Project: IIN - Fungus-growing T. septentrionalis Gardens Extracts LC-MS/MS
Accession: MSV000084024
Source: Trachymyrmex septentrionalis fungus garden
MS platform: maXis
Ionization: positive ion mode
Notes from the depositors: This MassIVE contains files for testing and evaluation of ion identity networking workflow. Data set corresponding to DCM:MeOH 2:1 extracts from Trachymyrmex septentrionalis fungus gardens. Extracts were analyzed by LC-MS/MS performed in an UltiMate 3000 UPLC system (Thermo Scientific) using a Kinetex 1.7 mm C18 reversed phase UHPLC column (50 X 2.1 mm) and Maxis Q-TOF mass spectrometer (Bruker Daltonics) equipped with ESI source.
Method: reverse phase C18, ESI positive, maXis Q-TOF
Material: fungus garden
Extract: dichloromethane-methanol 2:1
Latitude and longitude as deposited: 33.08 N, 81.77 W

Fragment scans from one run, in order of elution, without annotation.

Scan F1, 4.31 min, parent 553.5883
102.068 ; intensité 175
124.082 ; intensité 300
125.085 ; intensité 212
133.086 ; intensité 999
159.103 ; intensité 139
166.086 ; intensité 164
168.110 ; intensité 168
175.068 ; intensité 171
175.097 ; intensité 113
177.115 ; intensité 454
178.114 ; intensité 163
278.117 ; intensité 149
385.161 ; intensité 115
460.876 ; intensité 115
481.253 ; intensité 119
483.157 ; intensité 143
502.129 ; intensité 154
527.487 ; intensité 128

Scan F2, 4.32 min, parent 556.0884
102.069 ; intensité 145
107.069 ; intensité 98
131.071 ; intensité 182
133.087 ; intensité 999
147.089 ; intensité 131
155.099 ; intensité 131
159.102 ; intensité 127
177.110 ; intensité 670
196.085 ; intensité 131
196.122 ; intensité 143
199.091 ; intensité 146
221.121 ; intensité 93
276.914 ; intensité 115
393.027 ; intensité 92
436.109 ; intensité 122
438.279 ; intensité 100
512.568 ; intensité 108
517.277 ; intensité 124

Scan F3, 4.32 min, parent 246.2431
106.085 ; intensité 999
203.046 ; intensité 616
226.085 ; intensité 563
228.124 ; intensité 776

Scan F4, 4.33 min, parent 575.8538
111.080 ; intensité 216
115.081 ; intensité 404
124.077 ; intensité 346
131.070 ; intensité 273
133.087 ; intensité 999
144.076 ; intensité 283
146.093 ; intensité 202
159.044 ; intensité 251
177.114 ; intensité 613
185.086 ; intensité 180
188.106 ; intensité 198
283.183 ; intensité 182
399.067 ; intensité 172
440.249 ; intensité 170
441.226 ; intensité 168
463.011 ; intensité 228
485.280 ; intensité 188
534.194 ; intensité 231

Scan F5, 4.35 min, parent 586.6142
102.067 ; intensité 196
117.091 ; intensité 118
121.040 ; intensité 118
124.080 ; intensité 128
133.086 ; intensité 999
144.071 ; intensité 145
146.088 ; intensité 107
155.098 ; intensité 140
166.090 ; intensité 124
177.111 ; intensité 490
188.101 ; intensité 282
196.085 ; intensité 116
199.123 ; intensité 108
221.137 ; intensité 472
267.180 ; intensité 100
349.182 ; intensité 114
466.072 ; intensité 111
558.020 ; intensité 192

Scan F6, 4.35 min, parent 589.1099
117.092 ; intensité 132
122.062 ; intensité 173
133.083 ; intensité 380
137.096 ; intensité 116
147.102 ; intensité 113
166.091 ; intensité 124
170.026 ; intensité 113
177.111 ; intensité 999
178.113 ; intensité 121
186.962 ; intensité 128
199.123 ; intensité 134
210.105 ; intensité 124
277.103 ; intensité 115
279.057 ; intensité 119
284.178 ; intensité 121
441.731 ; intensité 185
558.022 ; intensité 191
571.685 ; intensité 136

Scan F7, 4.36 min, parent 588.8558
102.068 ; intensité 261
103.075 ; intensité 143
111.069 ; intensité 140
124.083 ; intensité 393
133.086 ; intensité 999
155.097 ; intensité 206
175.101 ; intensité 307
177.113 ; intensité 627
178.121 ; intensité 133
189.022 ; intensité 129
199.125 ; intensité 170
232.127 ; intensité 124
235.786 ; intensité 189
245.138 ; intensité 140
510.316 ; intensité 136
558.020 ; intensité 199
559.044 ; intensité 155
586.033 ; intensité 206

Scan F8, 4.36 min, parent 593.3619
115.076 ; intensité 125
117.086 ; intensité 210
124.079 ; intensité 522
131.071 ; intensité 280
133.086 ; intensité 999
144.076 ; intensité 132
155.099 ; intensité 373
165.082 ; intensité 155
178.123 ; intensité 300
196.081 ; intensité 129
221.141 ; intensité 253
318.197 ; intensité 136
369.131 ; intensité 189
371.234 ; intensité 136
437.239 ; intensité 149
528.892 ; intensité 153
534.613 ; intensité 149
569.307 ; intensité 209

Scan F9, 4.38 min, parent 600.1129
102.069 ; intensité 533
124.040 ; intensité 150
133.086 ; intensité 999
146.097 ; intensité 356
175.104 ; intensité 173
177.111 ; intensité 876
188.105 ; intensité 170
196.087 ; intensité 137
212.132 ; intensité 152
221.138 ; intensité 330
239.150 ; intensité 152
243.120 ; intensité 158
265.163 ; intensité 232
278.035 ; intensité 165
293.135 ; intensité 130
311.206 ; intensité 165
547.329 ; intensité 140
587.829 ; intensité 213

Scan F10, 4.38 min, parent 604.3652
102.070 ; intensité 236
111.072 ; intensité 345
124.083 ; intensité 334
133.017 ; intensité 100
133.086 ; intensité 565
144.081 ; intensité 121
147.095 ; intensité 126
152.057 ; intensité 101
177.112 ; intensité 999
201.110 ; intensité 105
219.129 ; intensité 102
221.136 ; intensité 142
265.164 ; intensité 173
305.121 ; intensité 113
318.203 ; intensité 101
327.193 ; intensité 103
414.703 ; intensité 169
468.811 ; intensité 135

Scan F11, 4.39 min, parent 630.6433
122.060 ; intensité 111
133.085 ; intensité 519
144.073 ; intensité 172
170.031 ; intensité 162
175.093 ; intensité 153
177.113 ; intensité 999
190.122 ; intensité 95
204.778 ; intensité 96
210.117 ; intensité 102
219.116 ; intensité 167
222.142 ; intensité 126
235.792 ; intensité 101
276.153 ; intensité 121
279.818 ; intensité 115
391.208 ; intensité 151
410.056 ; intensité 90
412.944 ; intensité 133
479.242 ; intensité 94

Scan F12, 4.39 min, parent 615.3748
102.069 ; intensité 141
133.087 ; intensité 999
146.089 ; intensité 207
166.089 ; intensité 135
174.072 ; intensité 139
177.113 ; intensité 653
199.087 ; intensité 105
214.050 ; intensité 137
217.075 ; intensité 114
221.142 ; intensité 289
226.911 ; intensité 99
241.115 ; intensité 163
243.158 ; intensité 280
426.999 ; intensité 118
472.258 ; intensité 98
560.318 ; intensité 192
594.942 ; intensité 141
601.268 ; intensité 115

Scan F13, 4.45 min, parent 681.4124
102.069 ; intensité 249
115.076 ; intensité 124
117.091 ; intensité 107
124.079 ; intensité 232
131.071 ; intensité 144
133.086 ; intensité 999
144.076 ; intensité 117
146.092 ; intensité 153
159.100 ; intensité 119
167.094 ; intensité 102
177.112 ; intensité 828
178.113 ; intensité 126
188.106 ; intensité 163
196.085 ; intensité 162
221.143 ; intensité 171
238.161 ; intensité 114
371.233 ; intensité 114
485.298 ; intensité 101

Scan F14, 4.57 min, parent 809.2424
113.061 ; intensité 209
117.090 ; intensité 131
128.953 ; intensité 161
131.071 ; intensité 253
133.087 ; intensité 807
164.105 ; intensité 126
177.110 ; intensité 999
178.112 ; intensité 202
219.121 ; intensité 271
221.139 ; intensité 278
283.171 ; intensité 126
293.105 ; intensité 175
309.193 ; intensité 155
353.242 ; intensité 140
379.228 ; intensité 164
622.025 ; intensité 154
644.011 ; intensité 136
683.363 ; intensité 146

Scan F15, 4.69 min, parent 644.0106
117.071 ; intensité 190
133.083 ; intensité 197
174.073 ; intensité 225
177.108 ; intensité 350
190.124 ; intensité 160
196.204 ; intensité 152
201.000 ; intensité 162
219.122 ; intensité 305
267.185 ; intensité 163
271.128 ; intensité 225
327.202 ; intensité 190
437.243 ; intensité 160
518.008 ; intensité 290
523.273 ; intensité 162
602.022 ; intensité 640
603.029 ; intensité 315
619.912 ; intensité 192
644.014 ; intensité 999

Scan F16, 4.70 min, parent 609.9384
102.073 ; intensité 168
124.080 ; intensité 146
133.086 ; intensité 999
143.073 ; intensité 152
144.073 ; intensité 154
146.092 ; intensité 140
155.099 ; intensité 346
177.114 ; intensité 804
221.141 ; intensité 332
247.077 ; intensité 130
283.170 ; intensité 148
284.189 ; intensité 184
435.216 ; intensité 148
437.231 ; intensité 165
438.241 ; intensité 195
525.281 ; intensité 135
569.310 ; intensité 131
579.309 ; intensité 135

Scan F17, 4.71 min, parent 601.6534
117.091 ; intensité 188
124.079 ; intensité 168
132.074 ; intensité 172
133.086 ; intensité 999
144.075 ; intensité 211
146.091 ; intensité 387
159.109 ; intensité 201
166.092 ; intensité 432
168.112 ; intensité 217
177.110 ; intensité 420
178.117 ; intensité 302
221.135 ; intensité 263
241.113 ; intensité 205
254.142 ; intensité 414
275.129 ; intensité 176
281.116 ; intensité 195
428.235 ; intensité 186
444.772 ; intensité 186

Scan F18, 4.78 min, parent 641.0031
113.062 ; intensité 95
116.069 ; intensité 99
131.064 ; intensité 90
177.114 ; intensité 129
190.121 ; intensité 82
196.074 ; intensité 111
252.041 ; intensité 83
336.911 ; intensité 84
382.081 ; intensité 97
463.254 ; intensité 84
527.087 ; intensité 92
540.007 ; intensité 124
564.022 ; intensité 90
581.990 ; intensité 84
599.976 ; intensité 97
602.024 ; intensité 999
622.011 ; intensité 180
641.009 ; intensité 110

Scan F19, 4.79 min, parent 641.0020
133.085 ; intensité 119
144.078 ; intensité 157
166.088 ; intensité 125
177.112 ; intensité 415
221.137 ; intensité 130
235.113 ; intensité 161
270.865 ; intensité 117
309.162 ; intensité 110
349.181 ; intensité 133
403.160 ; intensité 114
487.027 ; intensité 119
506.139 ; intensité 146
587.283 ; intensité 127
602.024 ; intensité 999
602.085 ; intensité 222
603.022 ; intensité 233
614.985 ; intensité 124
638.347 ; intensité 124

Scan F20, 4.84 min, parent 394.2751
113.001 ; intensité 183
133.064 ; intensité 449
134.068 ; intensité 119
150.091 ; intensité 791
151.074 ; intensité 307
191.055 ; intensité 107
203.027 ; intensité 193
232.096 ; intensité 84
232.170 ; intensité 999
245.074 ; intensité 176
261.114 ; intensité 99
263.080 ; intensité 104
269.930 ; intensité 126
289.058 ; intensité 119
291.930 ; intensité 171
310.986 ; intensité 122
313.967 ; intensité 116
331.006 ; intensité 131

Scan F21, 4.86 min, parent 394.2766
98.985 ; intensité 104
107.050 ; intensité 124
133.068 ; intensité 200
147.953 ; intensité 101
150.030 ; intensité 85
150.090 ; intensité 308
232.171 ; intensité 999
233.168 ; intensité 147
242.914 ; intensité 145
288.936 ; intensité 108
295.198 ; intensité 96
300.122 ; intensité 134
314.898 ; intensité 103
319.016 ; intensité 79
332.948 ; intensité 86
334.933 ; intensité 71
337.219 ; intensité 98
361.021 ; intensité 108

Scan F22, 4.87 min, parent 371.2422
154.976 ; intensité 319
225.087 ; intensité 291
233.069 ; intensité 366
245.929 ; intensité 324
249.984 ; intensité 394
265.129 ; intensité 422
270.981 ; intensité 460
271.929 ; intensité 356
275.949 ; intensité 338
285.942 ; intensité 488
288.979 ; intensité 328
291.936 ; intensité 295
297.004 ; intensité 291
300.982 ; intensité 877
313.889 ; intensité 361
329.185 ; intensité 319
353.953 ; intensité 999
371.247 ; intensité 652

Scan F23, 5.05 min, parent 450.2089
105.070 ; intensité 278
109.065 ; intensité 216
119.084 ; intensité 161
161.137 ; intensité 197
173.121 ; intensité 225
188.146 ; intensité 456
190.157 ; intensité 153
228.112 ; intensité 140
270.969 ; intensité 238
297.932 ; intensité 242
300.803 ; intensité 170
308.102 ; intensité 142
314.083 ; intensité 148
323.232 ; intensité 148
330.180 ; intensité 176
390.184 ; intensité 999
429.265 ; intensité 170
450.211 ; intensité 607

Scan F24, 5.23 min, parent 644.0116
177.106 ; intensité 149
231.076 ; intensité 151
234.862 ; intensité 210
290.927 ; intensité 131
305.095 ; intensité 165
317.982 ; intensité 151
378.126 ; intensité 122
403.298 ; intensité 139
432.959 ; intensité 155
516.791 ; intensité 139
539.996 ; intensité 185
540.072 ; intensité 171
581.182 ; intensité 130
602.031 ; intensité 730
610.247 ; intensité 130
619.981 ; intensité 204
637.971 ; intensité 133
644.009 ; intensité 999

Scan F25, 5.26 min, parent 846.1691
225.110 ; intensité 45
225.144 ; intensité 185
289.032 ; intensité 59
290.182 ; intensité 73
431.902 ; intensité 67
566.964 ; intensité 52
586.177 ; intensité 40
621.031 ; intensité 39
623.145 ; intensité 50
633.784 ; intensité 48
644.015 ; intensité 999
645.016 ; intensité 101
649.115 ; intensité 45
652.619 ; intensité 46
764.884 ; intensité 73
788.908 ; intensité 50
803.406 ; intensité 51
843.420 ; intensité 42

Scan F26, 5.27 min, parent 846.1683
153.013 ; intensité 34
225.147 ; intensité 168
299.253 ; intensité 39
348.069 ; intensité 63
356.086 ; intensité 48
420.062 ; intensité 43
480.161 ; intensité 42
531.174 ; intensité 42
594.992 ; intensité 41
600.946 ; intensité 51
622.059 ; intensité 40
644.011 ; intensité 999
645.006 ; intensité 224
645.270 ; intensité 47
646.848 ; intensité 51
744.056 ; intensité 45
772.332 ; intensité 44
825.746 ; intensité 52

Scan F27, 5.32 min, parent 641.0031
144.991 ; intensité 132
306.229 ; intensité 142
342.898 ; intensité 99
348.779 ; intensité 109
413.053 ; intensité 122
416.879 ; intensité 106
417.142 ; intensité 119
433.014 ; intensité 117
455.986 ; intensité 170
474.489 ; intensité 109
494.673 ; intensité 103
496.980 ; intensité 165
519.998 ; intensité 170
540.021 ; intensité 134
549.007 ; intensité 93
602.027 ; intensité 999
603.035 ; intensité 293
631.000 ; intensité 103

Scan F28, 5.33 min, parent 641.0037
111.078 ; intensité 212
162.102 ; intensité 134
177.116 ; intensité 141
246.011 ; intensité 175
260.170 ; intensité 162
265.122 ; intensité 143
269.133 ; intensité 125
282.914 ; intensité 173
412.186 ; intensité 205
472.008 ; intensité 147
485.038 ; intensité 166
500.831 ; intensité 147
503.292 ; intensité 143
518.001 ; intensité 160
582.061 ; intensité 158
601.966 ; intensité 130
602.022 ; intensité 999
603.027 ; intensité 564

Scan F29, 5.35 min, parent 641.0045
121.092 ; intensité 97
228.174 ; intensité 95
242.161 ; intensité 74
245.009 ; intensité 135
273.890 ; intensité 100
325.919 ; intensité 91
369.976 ; intensité 125
448.514 ; intensité 71
470.257 ; intensité 89
488.672 ; intensité 67
492.904 ; intensité 127
518.995 ; intensité 81
538.006 ; intensité 79
540.008 ; intensité 103
602.025 ; intensité 999
603.016 ; intensité 228
619.963 ; intensité 69
641.005 ; intensité 147

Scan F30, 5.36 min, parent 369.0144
111.083 ; intensité 782
121.096 ; intensité 656
123.119 ; intensité 471
126.052 ; intensité 503
176.875 ; intensité 509
182.116 ; intensité 617
199.962 ; intensité 509
239.149 ; intensité 948
257.230 ; intensité 426
289.126 ; intensité 471
293.269 ; intensité 560
297.982 ; intensité 585
303.183 ; intensité 630
308.972 ; intensité 471
310.987 ; intensité 999
320.986 ; intensité 592
341.240 ; intensité 611
350.262 ; intensité 535
